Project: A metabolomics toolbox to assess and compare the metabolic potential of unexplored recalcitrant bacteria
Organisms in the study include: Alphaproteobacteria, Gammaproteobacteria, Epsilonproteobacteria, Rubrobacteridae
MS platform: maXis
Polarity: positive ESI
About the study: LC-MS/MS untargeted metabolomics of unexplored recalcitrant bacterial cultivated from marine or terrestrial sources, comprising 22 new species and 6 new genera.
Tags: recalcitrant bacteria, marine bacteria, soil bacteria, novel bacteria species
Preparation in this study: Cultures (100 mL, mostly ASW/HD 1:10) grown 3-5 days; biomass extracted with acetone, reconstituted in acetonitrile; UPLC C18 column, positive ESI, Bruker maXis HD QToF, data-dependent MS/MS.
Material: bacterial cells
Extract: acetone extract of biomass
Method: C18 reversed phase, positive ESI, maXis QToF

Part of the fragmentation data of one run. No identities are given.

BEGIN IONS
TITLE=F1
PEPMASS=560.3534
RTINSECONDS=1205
560.3536 999
310.2825 11
309.2797 48
133.0855 9
89.0599 11
END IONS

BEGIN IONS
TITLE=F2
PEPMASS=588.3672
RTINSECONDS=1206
588.3672 999
309.2793 53
283.2644 31
END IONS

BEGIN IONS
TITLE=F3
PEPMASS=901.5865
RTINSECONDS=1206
901.5869 999
835.5640 49
834.5659 146
833.5605 319
310.2825 50
309.2800 174
END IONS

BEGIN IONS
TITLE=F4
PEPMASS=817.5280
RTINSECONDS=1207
817.5288 999
815.5384 72
184.0733 33
END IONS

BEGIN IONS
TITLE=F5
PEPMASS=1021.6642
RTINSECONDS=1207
1021.6639 999
1019.6489 37
199.1329 32
END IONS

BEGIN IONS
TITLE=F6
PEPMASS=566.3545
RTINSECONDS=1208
566.3533 999
362.9270 35
283.2643 38
226.9521 232
90.9766 98
END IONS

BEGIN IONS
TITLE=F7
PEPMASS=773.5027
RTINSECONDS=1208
773.5024 999
771.5241 48
226.9516 43
184.0736 23
END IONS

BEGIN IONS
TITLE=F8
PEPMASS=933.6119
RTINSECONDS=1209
933.6135 999
931.5951 51
307.2634 22
199.1335 35
END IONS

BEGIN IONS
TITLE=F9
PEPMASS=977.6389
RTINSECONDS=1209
977.6384 999
975.6204 45
226.9523 46
199.1338 58
90.9763 30
END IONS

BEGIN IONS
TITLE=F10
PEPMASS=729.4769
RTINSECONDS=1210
729.4766 999
727.4951 73
END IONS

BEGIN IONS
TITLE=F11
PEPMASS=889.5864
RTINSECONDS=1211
889.5857 999
887.5671 32
307.2651 24
199.1327 29
END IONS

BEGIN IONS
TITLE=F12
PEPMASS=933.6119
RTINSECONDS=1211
933.6123 999
931.5953 65
808.5886 37
307.2636 47
199.1333 98
90.9765 42
END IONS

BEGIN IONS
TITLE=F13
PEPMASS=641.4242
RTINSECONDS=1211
641.4236 999
607.8767 24
607.3768 21
309.2802 18
END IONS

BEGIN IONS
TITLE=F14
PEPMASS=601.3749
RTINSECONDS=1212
601.3746 999
599.4037 21
568.3395 11
310.2813 12
309.2802 45
215.1282 29
END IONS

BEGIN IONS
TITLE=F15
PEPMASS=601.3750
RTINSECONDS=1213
601.3745 999
599.4048 24
568.8399 10
568.3373 12
310.2832 15
309.2792 46
215.1282 23
87.0439 7
END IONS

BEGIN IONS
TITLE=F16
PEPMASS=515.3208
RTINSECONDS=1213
515.3197 999
513.3233 49
310.2834 33
309.2799 106
89.0598 20
END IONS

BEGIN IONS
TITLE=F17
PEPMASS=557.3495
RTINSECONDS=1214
557.3483 999
555.3793 16
524.3094 10
310.2830 20
309.2793 88
215.1286 24
90.9767 11
87.0437 20
END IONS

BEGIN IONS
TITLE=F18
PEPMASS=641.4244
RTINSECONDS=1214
641.4240 999
639.4063 24
309.2802 54
215.1285 32
END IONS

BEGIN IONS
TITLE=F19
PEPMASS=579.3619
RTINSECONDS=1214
579.3618 999
546.8290 8
546.3260 12
310.2840 11
309.2799 57
215.1287 22
END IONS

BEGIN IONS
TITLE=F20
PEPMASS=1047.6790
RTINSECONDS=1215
1047.6808 999
1045.6649 27
981.6066 7
860.5811 9
859.5792 17
837.4467 7
766.4288 11
765.4257 22
309.2791 14
END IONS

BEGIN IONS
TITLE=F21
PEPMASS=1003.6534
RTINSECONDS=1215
1003.6544 999
1001.6370 26
815.5521 8
793.4191 7
721.3969 9
309.2786 20
END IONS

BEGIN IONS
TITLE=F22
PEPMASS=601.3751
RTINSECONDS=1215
601.3746 999
599.4038 23
568.8417 11
568.3392 26
309.2787 39
215.1278 23
END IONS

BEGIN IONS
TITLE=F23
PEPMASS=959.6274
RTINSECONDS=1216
959.6271 999
957.6108 24
771.5249 8
677.3738 10
310.2845 7
309.2800 28
226.9534 6
87.0438 8
END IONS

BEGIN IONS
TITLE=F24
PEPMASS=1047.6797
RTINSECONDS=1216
1047.6796 999
1045.6611 39
981.6048 11
860.5779 9
859.5751 12
837.4439 8
766.4281 11
765.4231 21
577.3185 8
END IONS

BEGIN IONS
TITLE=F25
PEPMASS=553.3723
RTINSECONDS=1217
553.3710 999
551.8524 18
551.3470 29
486.3633 12
485.3606 30
415.3175 12
309.2781 14
END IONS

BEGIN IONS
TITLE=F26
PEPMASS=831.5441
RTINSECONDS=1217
831.5436 999
829.5610 54
END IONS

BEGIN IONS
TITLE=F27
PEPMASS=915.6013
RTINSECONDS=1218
915.6011 999
913.5846 30
633.3440 7
309.2799 18
87.0442 9
END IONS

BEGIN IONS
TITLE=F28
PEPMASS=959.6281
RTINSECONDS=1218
959.6277 999
957.6104 31
677.3721 9
309.2787 14
226.9523 12
90.9770 6
END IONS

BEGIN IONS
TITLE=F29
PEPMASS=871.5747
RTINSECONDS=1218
871.5754 999
869.5591 26
310.2828 8
309.2791 29
226.9506 9
87.0437 9
END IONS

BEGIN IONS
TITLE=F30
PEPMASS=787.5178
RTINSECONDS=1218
787.5188 346
185.0766 63
184.0737 999
125.0000 136
86.0964 153
END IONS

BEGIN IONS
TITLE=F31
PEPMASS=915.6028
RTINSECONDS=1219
915.6024 999
913.5872 33
309.2790 10
END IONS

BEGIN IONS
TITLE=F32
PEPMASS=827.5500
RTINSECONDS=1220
827.5493 999
825.5340 26
310.2836 11
309.2794 27
226.9509 21
END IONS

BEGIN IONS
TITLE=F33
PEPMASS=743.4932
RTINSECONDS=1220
743.4919 999
741.5101 34
226.9523 34
END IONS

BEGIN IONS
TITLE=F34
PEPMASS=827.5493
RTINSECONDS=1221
827.5493 999
825.5325 35
309.2795 20
226.9527 19
END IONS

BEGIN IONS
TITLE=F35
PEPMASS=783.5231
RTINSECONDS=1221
783.5216 467
185.0777 21
184.0736 999
125.0001 125
86.0963 153
END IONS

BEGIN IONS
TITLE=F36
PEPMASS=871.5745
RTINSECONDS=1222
871.5746 999
869.5598 43
309.2801 21
END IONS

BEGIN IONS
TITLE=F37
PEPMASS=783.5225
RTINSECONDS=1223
783.5231 414
185.0771 26
184.0737 999
125.0000 123
86.0962 122
END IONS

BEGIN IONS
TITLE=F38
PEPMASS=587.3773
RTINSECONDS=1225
587.3766 999
585.8636 52
585.3633 43
309.2791 31
END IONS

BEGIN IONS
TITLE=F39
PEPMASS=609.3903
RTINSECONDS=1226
609.3900 999
607.3770 40
606.8812 33
END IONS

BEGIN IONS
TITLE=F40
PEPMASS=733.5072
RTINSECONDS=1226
733.5076 999
226.9529 64
END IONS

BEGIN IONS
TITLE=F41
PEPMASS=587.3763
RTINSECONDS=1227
587.3765 999
585.8718 23
585.3635 35
584.8725 26
309.2780 29
187.1333 18
END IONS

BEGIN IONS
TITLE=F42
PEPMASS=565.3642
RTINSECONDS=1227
565.3634 999
563.8571 20
362.9273 44
309.2796 23
294.9391 36
226.9516 219
90.9767 71
END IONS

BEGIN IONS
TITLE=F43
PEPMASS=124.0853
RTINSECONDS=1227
124.0871 999
122.0964 234
106.0652 28
83.0600 69
82.0649 17
END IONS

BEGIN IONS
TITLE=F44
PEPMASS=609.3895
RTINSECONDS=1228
609.3894 999
607.3707 28
606.8796 28
309.2791 34
END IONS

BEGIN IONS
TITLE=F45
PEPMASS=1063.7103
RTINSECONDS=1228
1063.7091 999
1061.6960 290
781.4512 36
END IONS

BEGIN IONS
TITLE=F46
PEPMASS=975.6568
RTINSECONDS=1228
975.6581 999
973.6426 142
430.9152 25
362.9267 28
226.9526 47
158.9643 19
90.9767 32
END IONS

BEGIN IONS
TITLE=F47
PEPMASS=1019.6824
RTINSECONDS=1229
1019.6836 999
1017.6680 252
END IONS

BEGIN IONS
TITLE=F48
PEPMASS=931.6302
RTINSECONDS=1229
931.6324 999
929.6160 80
865.5869 23
226.9521 26
END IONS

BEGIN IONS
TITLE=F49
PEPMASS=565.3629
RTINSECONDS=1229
565.3633 999
362.9271 61
294.9401 34
226.9516 342
90.9768 121
END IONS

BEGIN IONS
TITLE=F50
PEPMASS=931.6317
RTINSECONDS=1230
931.6320 999
929.6144 132
226.9510 19
END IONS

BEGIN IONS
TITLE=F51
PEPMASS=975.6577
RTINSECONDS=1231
975.6591 999
973.6453 281
909.6116 25
430.9163 31
362.9285 25
226.9536 41
90.9771 48
END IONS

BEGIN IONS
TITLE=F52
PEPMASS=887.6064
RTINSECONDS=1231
887.6063 999
885.5918 96
226.9516 18
90.9766 19
END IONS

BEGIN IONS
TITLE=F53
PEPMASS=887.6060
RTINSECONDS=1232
887.6059 999
885.5902 136
226.9526 25
END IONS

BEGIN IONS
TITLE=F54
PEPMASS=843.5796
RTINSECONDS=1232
843.5782 999
841.5648 52
226.9526 38
END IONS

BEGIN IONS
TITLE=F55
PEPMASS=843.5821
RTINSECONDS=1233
843.5798 999
841.5659 111
226.9520 28
END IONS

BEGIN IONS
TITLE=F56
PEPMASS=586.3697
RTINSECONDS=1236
586.3693 999
585.8651 55
585.3966 38
585.3625 67
END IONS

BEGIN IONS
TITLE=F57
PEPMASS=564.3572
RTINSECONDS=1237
564.3563 999
362.9281 33
226.9515 160
90.9768 63
END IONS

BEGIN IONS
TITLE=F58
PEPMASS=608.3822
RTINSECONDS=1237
608.3821 999
606.3884 49
467.3749 32
END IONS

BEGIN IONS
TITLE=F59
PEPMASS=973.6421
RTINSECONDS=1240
973.6429 999
971.6231 48
90.9763 32
END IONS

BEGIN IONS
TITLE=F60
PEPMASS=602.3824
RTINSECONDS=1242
602.3823 999
569.8652 15
283.2648 22
226.9517 15
199.1320 27
90.9764 15
END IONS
